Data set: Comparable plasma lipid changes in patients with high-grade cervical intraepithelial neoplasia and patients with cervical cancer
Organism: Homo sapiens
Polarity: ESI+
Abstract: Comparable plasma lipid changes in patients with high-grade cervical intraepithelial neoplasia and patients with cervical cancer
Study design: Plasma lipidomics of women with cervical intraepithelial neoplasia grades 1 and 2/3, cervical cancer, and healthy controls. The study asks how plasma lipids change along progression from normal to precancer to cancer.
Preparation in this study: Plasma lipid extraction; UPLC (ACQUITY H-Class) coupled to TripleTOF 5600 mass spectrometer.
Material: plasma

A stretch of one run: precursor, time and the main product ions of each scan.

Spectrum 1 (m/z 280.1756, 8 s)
206.0954:39 206.0893:60 205.0845:24 150.0340:31 150.0306:83 150.0271:89 149.0320:21 149.0251:79 149.0216:100

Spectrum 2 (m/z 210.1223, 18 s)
210.1229:100 193.1456:85 193.1397:50 168.1214:35 168.1086:35 59.0525:15

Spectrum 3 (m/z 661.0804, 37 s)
661.0893:71 661.0784:100 168.1030:1

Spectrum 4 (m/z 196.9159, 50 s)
196.9162:100 179.1416:11 155.0808:28 152.9259:22 113.0304:17

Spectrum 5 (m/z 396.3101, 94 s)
396.3138:43 396.3054:100 379.3364:9 295.1953:9 101.0629:9 59.0625:5

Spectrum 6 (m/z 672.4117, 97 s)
672.4127:100 672.4017:45 655.3648:10 610.1255:10 195.1181:5

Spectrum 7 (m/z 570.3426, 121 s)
570.3453:82 570.3386:100 553.4260:18 184.0675:18

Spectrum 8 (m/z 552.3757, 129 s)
552.3820:40 552.3753:37 550.6532:7 494.4056:4 494.3459:29 494.3365:52 494.3239:78 494.3113:100 494.3050:48 59.0701:4

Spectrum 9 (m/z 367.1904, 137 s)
367.1879:100 89.1182:9 88.1140:14 74.1022:4

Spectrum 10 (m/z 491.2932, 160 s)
491.2883:100 447.1941:5 435.2312:10 435.2224:17 435.2165:10 379.1690:5

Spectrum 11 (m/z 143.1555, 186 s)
143.1549:72 143.1515:100 101.1229:9 101.1101:36 101.1073:36 101.1016:9 101.0079:14 84.0844:23 84.0805:23 83.0009:14 59.0649:9

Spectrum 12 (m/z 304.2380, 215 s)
304.2415:36 287.2230:41 287.2182:36 287.1464:41 199.1718:59 199.1678:100 113.0594:53 113.0564:47 111.1148:30

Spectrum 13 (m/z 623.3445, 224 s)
623.3450:100 623.3380:51 614.9322:51 131.0784:16

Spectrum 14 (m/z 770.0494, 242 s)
770.0541:81 770.0462:100 739.1649:13 710.3382:13 104.1066:13

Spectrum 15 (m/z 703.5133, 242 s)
703.5157:61 703.5082:100 89.0608:11

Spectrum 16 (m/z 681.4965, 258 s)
681.5017:73 681.4907:100 672.9787:8

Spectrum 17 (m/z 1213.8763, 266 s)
1213.8793:86 1213.8645:100 1152.5696:7 1065.6815:3 443.2096:3 354.2094:3

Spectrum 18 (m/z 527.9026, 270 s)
527.9050:85 527.8952:100 519.8848:10 519.3985:25 518.8899:10 177.1150:10 59.0646:5

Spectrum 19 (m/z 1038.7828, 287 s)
1038.7908:91 1038.7679:100 990.6143:5 968.9880:5 956.2754:5 932.7798:5 932.6893:5 525.7870:5

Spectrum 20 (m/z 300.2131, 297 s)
300.2087:45 283.2764:5 283.1956:20 283.1813:55 283.1742:100 283.1670:40 283.1623:25 133.0856:15 89.0595:10

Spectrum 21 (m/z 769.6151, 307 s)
769.6239:68 769.6122:100 59.0690:5

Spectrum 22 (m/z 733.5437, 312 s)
733.5458:100 733.5343:95 623.5082:6 609.8597:6 609.7586:6 567.8762:6 506.8598:6 491.8034:6 171.0993:6

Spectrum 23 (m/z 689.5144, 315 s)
689.5181:87 689.5107:100 627.6910:6 339.1904:6

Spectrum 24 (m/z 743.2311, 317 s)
743.2397:80 743.2281:100 743.2205:80 740.6804:5 619.7317:5 618.8738:5 614.8978:5 592.9752:5 353.3587:5 59.0656:15

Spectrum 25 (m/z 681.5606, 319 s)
682.0082:26 681.9897:39 681.9824:22 681.9713:17 681.7536:9 681.5803:35 681.5618:48 681.5507:69 681.5433:35 681.5286:26 681.5139:39 681.5028:57 681.4917:100 681.4844:52 681.4622:13

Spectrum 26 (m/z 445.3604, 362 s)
445.3597:100 429.0937:58 429.0791:28 341.0150:28 289.2933:28 59.0657:58 59.0603:44

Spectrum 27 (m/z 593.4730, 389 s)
593.4814:71 593.4711:100 584.9281:14 59.0614:9

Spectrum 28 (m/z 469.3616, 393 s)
469.3641:100 469.3580:100 460.8506:20 428.3066:10 425.9676:10 425.8976:10 425.8393:10 424.8864:10 411.2627:10 411.1768:10 410.1918:10 409.3052:10 244.9906:10 132.1436:10

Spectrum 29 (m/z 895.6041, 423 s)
895.6074:100 895.5989:84 833.9050:4 833.8112:4 833.5828:4 821.7381:4 811.2856:4 807.8806:4 804.5308:4 792.2228:4 771.6981:4 445.8064:4 104.1082:4

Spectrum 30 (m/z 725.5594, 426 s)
725.5681:100 725.5567:95 681.7527:11 89.1192:5

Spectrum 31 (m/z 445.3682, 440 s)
445.3704:100 428.3787:19 427.3763:15 307.2994:15 289.2829:12 59.0613:19

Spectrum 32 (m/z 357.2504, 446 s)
357.2516:100 348.2453:18 297.2771:28 247.2352:18 59.0622:9

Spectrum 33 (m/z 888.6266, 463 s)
888.6303:79 888.6219:84 830.5819:59 830.5737:100 830.5615:74 830.5534:83 830.5371:40

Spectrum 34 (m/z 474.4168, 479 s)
474.4154:100 416.3867:14 416.3752:43 416.3694:48 416.3607:38 416.3550:33 59.0644:19 59.0601:9

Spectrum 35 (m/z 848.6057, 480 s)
848.6084:80 848.6002:100 831.5971:39 831.5890:54 831.5767:49 831.5686:44 571.5610:54 571.5441:64 571.5273:29 570.5380:24

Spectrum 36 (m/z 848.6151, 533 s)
848.6210:100 848.6046:50 806.5920:39 806.5760:67 806.5640:72 806.5519:55 790.5734:55 790.5655:61 790.5575:50

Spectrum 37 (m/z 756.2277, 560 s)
732.5731:100 184.0700:50

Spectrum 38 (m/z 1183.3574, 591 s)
1183.3672:85 1183.3527:100 1183.3429:80 806.5428:15 785.5985:25 785.5826:20 785.5589:20 784.5930:55 784.5850:81 784.5732:65 784.5613:65 784.5455:40

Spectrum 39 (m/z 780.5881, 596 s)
780.5948:77 780.5869:93 780.5790:100 775.5974:25 775.5816:25 754.6073:21 753.5985:14

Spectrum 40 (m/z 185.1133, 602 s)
185.1158:100 185.1120:61 144.0520:9 126.0927:9 94.0571:9 84.0789:9 58.0688:4

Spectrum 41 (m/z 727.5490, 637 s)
727.5560:100 727.5483:96 586.5269:10 586.5167:10 586.5098:10 534.8091:5 461.2899:5 223.0831:5 98.9873:5

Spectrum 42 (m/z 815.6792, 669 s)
815.6862:56 815.6781:75 757.6486:51 757.6408:44 757.6253:74 757.6136:100 757.6058:96 757.5903:40

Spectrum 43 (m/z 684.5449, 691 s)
684.5522:100 684.5449:59 667.5253:7 649.5096:7 385.2769:7 339.2894:15 339.2842:18 337.2781:7

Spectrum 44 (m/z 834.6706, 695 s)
834.6729:89 834.6647:100 776.6166:77 776.5930:77

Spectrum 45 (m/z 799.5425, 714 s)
799.7042:12 799.6842:29 799.6722:29 799.6602:38 799.6522:28 799.6362:56 799.6243:28 799.6163:38 799.6043:17 799.5923:10 799.5763:34 799.5683:41 799.5444:66 799.5364:100 799.5284:69 799.5124:38 799.5044:17

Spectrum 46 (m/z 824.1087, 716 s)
824.1208:58 824.1086:100 813.6249:31 812.6096:26 812.5895:31

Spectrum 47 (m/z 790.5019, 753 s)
790.6569:22 790.6410:26 790.6331:47 790.6211:31 790.6052:47 790.5894:42 790.5734:36 790.5536:43 790.5377:27 790.5258:53 790.5139:74 790.4980:90 790.4860:100 790.4662:32 790.4185:11

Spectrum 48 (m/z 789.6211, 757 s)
789.6271:83 789.6191:100 171.1820:3

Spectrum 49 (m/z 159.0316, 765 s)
159.0349:24 159.0313:24 117.0661:8 99.9806:12 98.9800:28 98.9758:100 98.9716:44 91.0557:8 54.9925:8

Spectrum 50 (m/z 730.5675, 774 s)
730.5783:100 730.5630:68 461.2841:3 399.3471:3 394.2866:6 393.2885:6 180.9126:3 176.1572:3

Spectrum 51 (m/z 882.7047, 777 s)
882.7064:83 824.6683:34 824.6562:100 824.6481:47 824.6400:64 824.6278:53

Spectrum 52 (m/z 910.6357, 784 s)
910.6381:100 827.6213:9

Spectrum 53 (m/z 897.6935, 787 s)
897.7016:91 897.6889:75 839.6760:26 839.6392:52 839.6228:100 839.6105:100 839.5941:42

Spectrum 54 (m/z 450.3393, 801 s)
450.3442:89 450.3383:100 433.2893:7 60.0788:7 60.0711:11 60.0667:7 59.0657:28

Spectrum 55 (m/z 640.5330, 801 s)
640.5366:100 640.5258:51 623.5015:5 623.4944:5 623.3745:3 622.1439:3 609.3054:3 597.2013:3 596.9044:3 596.7733:3 580.8757:3 580.7054:3 580.2119:3 557.7370:3 323.2979:3 59.0646:3 59.0603:3

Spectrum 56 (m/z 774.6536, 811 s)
774.6613:94 774.6455:100 184.0756:6

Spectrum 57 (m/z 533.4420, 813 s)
533.4473:52 533.4375:48 516.4301:43 516.4173:100 516.4109:71 516.4012:43 515.4193:9 330.2106:9 329.2100:9 143.0260:9

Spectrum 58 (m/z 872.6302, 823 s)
872.6368:100 872.6243:96 829.6923:6 814.6864:19 814.6581:6 391.3240:3

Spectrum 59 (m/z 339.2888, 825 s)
339.2915:84 339.2863:100 256.9641:8

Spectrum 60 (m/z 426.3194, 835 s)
426.3231:100 88.1191:5 84.0853:5

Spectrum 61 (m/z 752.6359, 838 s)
752.6437:100 752.6320:84 690.9216:16 670.7123:16 171.0992:16

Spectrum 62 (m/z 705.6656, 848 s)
705.6654:100 59.0647:15

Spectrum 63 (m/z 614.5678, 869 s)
614.5766:45 614.5661:100 614.5591:75 579.5388:70 579.5320:30 579.5252:55 579.5184:60 579.5082:35 341.3006:20 313.2745:20

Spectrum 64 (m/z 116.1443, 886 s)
116.1442:100 74.0980:19 72.0869:1 72.0809:1

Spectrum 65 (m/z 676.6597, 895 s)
676.6558:96 658.6542:100 658.6470:74 658.6325:58 658.6252:37 658.6180:26

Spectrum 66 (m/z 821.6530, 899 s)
821.6517:100 786.6559:13

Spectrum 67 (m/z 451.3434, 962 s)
451.3384:100 102.1349:11 59.0622:29

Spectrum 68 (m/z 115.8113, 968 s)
74.0978:100 72.0843:5

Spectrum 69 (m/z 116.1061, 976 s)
74.0982:100 72.0834:5

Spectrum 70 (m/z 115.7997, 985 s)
74.0991:100 72.0831:5

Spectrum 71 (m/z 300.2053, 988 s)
300.2096:39 300.2047:30 283.2702:9 283.1798:65 283.1750:100 283.1679:57 242.0504:13 239.1444:9 195.1220:9 133.0849:13 89.0603:9 59.0698:4

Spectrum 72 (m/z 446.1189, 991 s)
446.1181:100 60.0666:65 59.0688:100 59.0633:100 58.8941:32

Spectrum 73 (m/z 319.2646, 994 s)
277.1070:100

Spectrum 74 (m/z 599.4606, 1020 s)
599.9365:19 599.5075:26 599.4833:37 599.4764:31 599.4625:94 599.4556:100 599.4453:44 599.4383:37 599.4106:63 599.3968:44 599.3899:81 599.3829:69 599.3691:50 599.3553:26 599.3276:26 599.2861:31 599.2169:31
